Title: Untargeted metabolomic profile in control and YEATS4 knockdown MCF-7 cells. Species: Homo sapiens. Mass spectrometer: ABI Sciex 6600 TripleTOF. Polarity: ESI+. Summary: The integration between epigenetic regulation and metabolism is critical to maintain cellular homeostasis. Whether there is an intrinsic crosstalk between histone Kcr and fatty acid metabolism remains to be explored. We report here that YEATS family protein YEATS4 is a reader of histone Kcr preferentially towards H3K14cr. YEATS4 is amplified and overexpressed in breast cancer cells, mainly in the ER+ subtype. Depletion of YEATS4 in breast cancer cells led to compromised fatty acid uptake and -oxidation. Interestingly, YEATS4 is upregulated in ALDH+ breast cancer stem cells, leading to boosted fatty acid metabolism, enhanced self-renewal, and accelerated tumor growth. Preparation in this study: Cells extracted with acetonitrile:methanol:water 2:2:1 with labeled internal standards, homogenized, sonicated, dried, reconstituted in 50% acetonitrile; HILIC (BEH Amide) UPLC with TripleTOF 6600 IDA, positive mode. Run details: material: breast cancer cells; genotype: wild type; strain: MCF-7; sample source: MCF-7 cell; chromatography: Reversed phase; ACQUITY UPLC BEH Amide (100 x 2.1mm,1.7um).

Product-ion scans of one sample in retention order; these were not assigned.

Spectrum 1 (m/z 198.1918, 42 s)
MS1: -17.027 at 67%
#mass	Relative
42.034	112
43.055	112
55.054	223
63.058	223
69.070	223
108.048	223
115.059	223
155.061	223
183.098	1000
198.192	223

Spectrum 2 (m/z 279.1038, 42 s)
#mass	Relative
57.070	104
149.027	1000
201.053	56
279.106	47

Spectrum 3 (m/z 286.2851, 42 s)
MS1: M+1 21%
#mass	Relative
57.070	182
69.075	73
71.085	109
88.076	109
106.090	211
121.030	109
149.025	1000
201.057	218
279.106	182
286.285	182

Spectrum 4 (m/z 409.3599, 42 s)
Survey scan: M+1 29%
#mass	Relative
81.077	274
88.082	274
95.089	412
107.086	274
109.103	412
137.133	412
248.208	412
270.293	412
332.329	1000
357.286	412

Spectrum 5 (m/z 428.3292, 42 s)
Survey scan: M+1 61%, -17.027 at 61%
#mass	Relative
59.038	500
63.967	500
67.057	500
69.073	500
82.069	500
83.045	500
109.109	1000
151.112	1000
256.279	1000
263.239	1000

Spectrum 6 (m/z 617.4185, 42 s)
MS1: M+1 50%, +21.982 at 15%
#mass	Relative
89.063	35
180.146	35
198.153	35
296.129	35
313.280	53
334.153	35
352.170	110
519.428	53
590.404	1000
617.427	109

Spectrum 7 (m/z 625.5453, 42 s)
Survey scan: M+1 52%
#mass	Relative
67.055	78
91.056	116
95.088	116
135.119	116
203.189	116
265.265	116
339.306	1000
590.407	393
598.370	116
617.424	155

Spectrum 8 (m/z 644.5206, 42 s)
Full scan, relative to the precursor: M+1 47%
#mass	Relative
89.060	70
133.090	200
177.116	141
257.254	51
352.162	70
459.290	147
617.427	1000
625.559	157
627.483	94
644.523	146

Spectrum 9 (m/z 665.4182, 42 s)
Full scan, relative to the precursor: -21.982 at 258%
#mass	Relative
278.128	36
334.156	45
352.167	137
361.287	45
379.179	27
552.348	27
567.438	45
609.421	45
617.434	137
638.405	1000

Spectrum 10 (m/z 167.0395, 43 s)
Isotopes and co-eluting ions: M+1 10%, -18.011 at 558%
#mass	Relative
77.042	500
78.895	250
79.058	250
81.069	250
91.057	250
93.073	250
94.084	250
121.035	500
124.068	500
149.027	1000

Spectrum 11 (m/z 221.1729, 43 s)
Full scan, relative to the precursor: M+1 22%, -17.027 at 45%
#mass	Relative
55.055	134
56.049	72
72.083	1000
77.043	54
105.072	882
107.055	143
122.101	54
130.072	72
132.053	54
158.064	54

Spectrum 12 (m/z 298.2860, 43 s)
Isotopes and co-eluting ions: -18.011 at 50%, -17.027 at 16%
#mass	Relative
43.018	292
57.073	292
69.074	438
81.072	438
83.088	438
95.090	438
109.102	438
135.082	438
136.070	799
271.252	1000
